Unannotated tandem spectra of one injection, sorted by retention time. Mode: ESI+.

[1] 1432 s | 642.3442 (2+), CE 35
• 373.262:100
• 560.166:51
• 569.132:49
• 574.083:260
• 624.801:52
• 633.615:999
• 808.597:27
• 893.593:84
• 894.655:43
• 911.539:88
• 912.678:46
• 936.581:33
• 1049.722:76
• 1050.653:29

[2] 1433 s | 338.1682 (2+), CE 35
• 130.022:28
• 147.968:188
• 277.232:23
• 320.159:50
• 329.280:284
• 399.276:86
• 528.392:999
• 529.372:210

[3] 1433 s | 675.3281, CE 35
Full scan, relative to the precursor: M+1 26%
• 241.254:44
• 269.055:61
• 382.324:52
• 399.289:83
• 500.377:100
• 511.417:142
• 512.427:58
• 528.376:654
• 529.408:237
• 546.422:396
• 547.509:100
• 657.669:346
• 658.441:999
• 659.456:390

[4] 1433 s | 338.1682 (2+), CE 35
• 129.988:22
• 148.035:153
• 277.173:29
• 320.270:61
• 329.240:236
• 399.299:78
• 528.342:999
• 529.366:180

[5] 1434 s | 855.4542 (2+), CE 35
• 647.216:145
• 693.354:33
• 725.352:41
• 734.265:143
• 759.851:126
• 760.645:87
• 768.773:999
• 769.595:79
• 838.473:67
• 846.841:202
• 1017.632:45
• 1018.549:27
• 1031.710:43
• 1466.797:36

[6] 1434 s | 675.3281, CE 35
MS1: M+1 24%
• 269.122:55
• 382.300:47
• 399.272:76
• 500.394:77
• 511.379:184
• 512.443:40
• 528.388:552
• 529.419:251
• 546.439:322
• 547.486:97
• 640.409:41
• 657.558:233
• 658.402:999
• 659.429:397

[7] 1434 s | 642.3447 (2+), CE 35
• 373.328:102
• 569.150:48
• 573.957:200
• 574.559:72
• 624.778:84
• 625.558:37
• 633.630:999
• 893.614:89
• 894.671:36
• 911.589:103
• 912.754:48
• 936.544:41
• 1049.660:106
• 1050.754:31

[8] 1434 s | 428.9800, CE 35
• 336.856:97
• 356.264:54
• 368.086:70
• 374.462:75
• 379.759:419
• 380.700:243
• 381.402:73
• 385.103:439
• 386.016:119
• 392.195:803
• 413.016:85
• 413.830:73
• 417.334:999
• 420.735:72

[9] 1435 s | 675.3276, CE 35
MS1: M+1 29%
• 269.123:57
• 382.365:41
• 399.273:79
• 500.410:80
• 511.351:145
• 512.420:40
• 528.367:584
• 529.381:232
• 546.419:367
• 547.487:112
• 640.365:42
• 657.695:262
• 658.457:999
• 659.442:334

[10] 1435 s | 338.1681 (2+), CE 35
• 130.027:29
• 148.024:174
• 259.177:20
• 277.193:25
• 320.268:61
• 329.262:256
• 399.367:75
• 528.338:999
• 529.395:184

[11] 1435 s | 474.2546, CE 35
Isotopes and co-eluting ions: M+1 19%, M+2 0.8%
• 228.981:345
• 230.107:121
• 246.112:999
• 247.197:334
• 324.097:213
• 325.138:127
• 342.089:735
• 343.102:324
• 438.205:57
• 439.233:126
• 440.189:60
• 456.169:799
• 457.171:552
• 458.283:63

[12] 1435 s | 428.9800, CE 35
• 244.199:77
• 336.964:54
• 340.000:48
• 379.855:293
• 380.910:260
• 381.968:48
• 385.040:398
• 385.938:166
• 392.090:931
• 396.387:167
• 412.927:84
• 417.289:999
• 418.405:63
• 419.756:195

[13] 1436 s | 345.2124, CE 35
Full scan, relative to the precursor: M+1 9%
• 133.015:183
• 185.095:136
• 213.022:999

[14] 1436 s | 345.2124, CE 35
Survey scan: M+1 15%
• 132.980:153
• 185.122:126
• 213.107:999
• 327.177:23
• 328.265:20

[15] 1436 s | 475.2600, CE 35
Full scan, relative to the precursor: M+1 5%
• 229.061:291
• 230.041:75
• 246.126:999
• 247.110:270
• 324.094:247
• 325.166:120
• 342.117:759
• 343.182:328
• 438.169:47
• 439.189:159
• 440.218:77
• 456.198:717
• 457.196:525
• 458.264:72

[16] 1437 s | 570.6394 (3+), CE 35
• 244.186:102
• 464.110:41
• 507.132:126
• 509.586:120
• 513.061:999
• 522.250:131
• 556.439:42
• 647.233:278
• 648.121:70
• 693.430:69
• 725.328:202
• 734.053:431
• 734.714:426
• 735.725:55

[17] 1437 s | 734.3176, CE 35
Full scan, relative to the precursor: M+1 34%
• 346.213:67
• 358.148:135
• 441.339:38
• 457.184:144
• 475.230:110
• 504.229:89
• 542.362:37
• 552.249:171
• 560.383:129
• 570.205:713
• 588.205:999
• 647.293:71
• 698.375:66
• 716.344:164

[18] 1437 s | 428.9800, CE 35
• 227.142:48
• 244.151:49
• 347.384:42
• 374.085:62
• 379.901:207
• 380.877:206
• 385.171:500
• 386.107:90
• 392.040:999
• 396.223:102
• 417.345:586
• 419.248:47
• 420.022:179
• 420.760:45

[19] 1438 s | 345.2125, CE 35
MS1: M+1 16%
• 132.993:147
• 185.060:117
• 213.092:999
• 246.145:20

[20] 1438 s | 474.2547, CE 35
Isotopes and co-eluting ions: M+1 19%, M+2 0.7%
• 228.904:229
• 230.071:231
• 246.157:774
• 247.201:470
• 297.161:52
• 324.070:133
• 325.109:160
• 342.211:393
• 343.155:602
• 439.159:131
• 440.258:107
• 456.355:303
• 457.245:999
• 458.336:133

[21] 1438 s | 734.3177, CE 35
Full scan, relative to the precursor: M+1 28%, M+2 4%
• 346.242:52
• 358.235:118
• 441.060:69
• 457.137:156
• 475.285:186
• 504.256:53
• 552.236:155
• 560.385:110
• 569.769:60
• 570.370:634
• 588.204:999
• 647.249:114
• 698.430:48
• 716.295:151

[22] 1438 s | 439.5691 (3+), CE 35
• 385.791:80
• 411.759:162
• 421.748:228
• 422.440:22
• 427.753:999

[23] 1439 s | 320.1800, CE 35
• 173.136:93
• 200.952:999
• 302.213:637
• 310.876:102

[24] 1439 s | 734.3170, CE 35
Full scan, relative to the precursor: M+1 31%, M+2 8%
• 358.112:101
• 441.276:61
• 457.134:172
• 475.206:175
• 504.304:103
• 543.229:40
• 552.377:127
• 560.394:121
• 570.295:719
• 588.223:999
• 647.399:82
• 698.330:55
• 699.470:47
• 716.342:162

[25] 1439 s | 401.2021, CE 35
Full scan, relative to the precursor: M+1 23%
• 168.976:66
• 170.062:29
• 187.008:22
• 197.084:192
• 205.086:82
• 254.092:45
• 302.180:999
• 382.310:57
• 383.217:118

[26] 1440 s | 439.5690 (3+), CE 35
• 385.680:55
• 411.838:191
• 415.807:23
• 421.825:273
• 427.762:999
• 428.487:22
• 429.677:42
• 430.485:21

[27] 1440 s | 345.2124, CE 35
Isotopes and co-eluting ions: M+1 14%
• 132.955:228
• 134.067:66
• 185.050:108
• 186.129:98
• 213.048:999
• 214.019:929
• 246.188:20
• 302.058:51
• 313.296:140
• 313.921:26
• 326.102:24
• 327.178:28
• 328.095:27
• 329.244:21

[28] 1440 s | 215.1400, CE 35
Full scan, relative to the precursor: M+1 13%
• 115.930:999

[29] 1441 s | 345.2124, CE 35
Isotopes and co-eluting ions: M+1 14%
• 133.026:227
• 134.027:75
• 185.200:138
• 186.114:114
• 213.016:965
• 214.001:999
• 259.286:29
• 298.308:30
• 328.210:28
• 329.249:33
• 340.023:27

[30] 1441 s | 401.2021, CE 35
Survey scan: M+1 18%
• 169.058:58
• 169.937:21
• 196.938:159
• 205.101:80
• 254.230:48
• 302.164:999
• 382.177:51
• 383.314:108

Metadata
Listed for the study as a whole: food metagenome, blank sample
Instrument: LTQ-FT (Thermo Fisher Scientific)
Sample: organism: food metagenome; food: Cheeses (processed)
Data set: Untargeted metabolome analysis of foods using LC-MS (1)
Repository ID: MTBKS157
